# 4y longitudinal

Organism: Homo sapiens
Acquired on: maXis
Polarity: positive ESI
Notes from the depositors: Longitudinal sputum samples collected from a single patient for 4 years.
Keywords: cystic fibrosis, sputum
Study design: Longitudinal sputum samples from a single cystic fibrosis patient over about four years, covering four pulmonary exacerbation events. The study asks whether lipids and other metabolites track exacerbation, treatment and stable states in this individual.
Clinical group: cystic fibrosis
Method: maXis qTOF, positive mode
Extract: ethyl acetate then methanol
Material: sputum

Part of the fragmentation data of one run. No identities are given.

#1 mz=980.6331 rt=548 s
medium [10–40 %]: [324.8281,360.3208,414.4107,565.3226,643.3832,645.3032,661.3073,685.3224,780.7645,844.1163,880.1931,908.5287]
strong [> 40 %]: [643.3016,644.2991]

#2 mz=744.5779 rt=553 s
weak [≤ 10 %]: [145.9981,200.9508,226.9546,279.2652,603.5370,604.5426,605.5001,606.5841,704.4833]
medium [10–40 %]: [164.0114,185.0770,605.5564,703.4736]
strong [> 40 %]: [184.0753]

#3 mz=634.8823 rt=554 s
medium [10–40 %]: [123.1108,158.9658,274.0986,277.1880,297.1335,311.2144,362.9300,390.8519,438.4980,453.8438,524.8858,571.1865,631.4138]
strong [> 40 %]: [226.9533]

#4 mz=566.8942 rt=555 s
weak [≤ 10 %]: [294.9489,327.1530,390.8382]
medium [10–40 %]: [123.1174,158.0741,158.9637,184.0785,211.0951,227.9606,228.9606,295.1574,366.9143,565.1334]
strong [> 40 %]: [226.9534]

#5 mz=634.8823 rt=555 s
medium [10–40 %]: [158.9614,160.0420,246.8945,294.9508,303.2159,304.8573,335.1385,398.8402,404.9164,457.8678,495.4365,511.8273,550.7767]
strong [> 40 %]: [226.9543]

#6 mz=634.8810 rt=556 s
medium [10–40 %]: [150.1270,158.9637,202.9970,228.9486,276.9495,277.1780,294.9489,363.9354,366.9639,368.3529,465.2948,577.3531,631.5388]
strong [> 40 %]: [226.9540]

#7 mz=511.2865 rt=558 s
medium [10–40 %]: [129.9879,135.0070,136.1146,158.9675,193.1910,381.8625,397.1791,397.8630,432.8137,442.3681,446.3326,475.3078,478.2715]
strong [> 40 %]: [142.9389]

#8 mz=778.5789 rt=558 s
medium [10–40 %]: [121.1095,125.0039,164.0077,390.3108,418.3239,463.2536,484.2811,634.5178,732.5045,775.5498]
strong [> 40 %]: [184.0740,361.2766,389.3039,774.5508]

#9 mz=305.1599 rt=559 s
medium [10–40 %]: [112.0853,200.9407,263.1523,276.1618]
strong [> 40 %]: [212.2372,213.2403,289.1703,305.1599]

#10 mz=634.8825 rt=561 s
medium [10–40 %]: [158.9632,173.0798,200.9605,269.1360,277.2178,278.2958,304.9616,312.9618,322.0292,330.8857,362.9241,390.8676,416.8451]
strong [> 40 %]: [226.9531]

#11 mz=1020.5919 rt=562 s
medium [10–40 %]: [200.9464,682.2312,704.7087,744.8409,756.5579,778.9916,797.6246,841.7877,884.7691,886.6161,887.6279,1018.6346]
strong [> 40 %]: [884.6146,885.6249]

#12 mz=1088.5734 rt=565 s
medium [10–40 %]: [680.9894]
strong [> 40 %]: [160.0369,226.9534,362.9338,818.7866,836.6161,881.5162,884.6063,884.7336,885.6074,886.5933,906.5904,908.6127,932.2082]
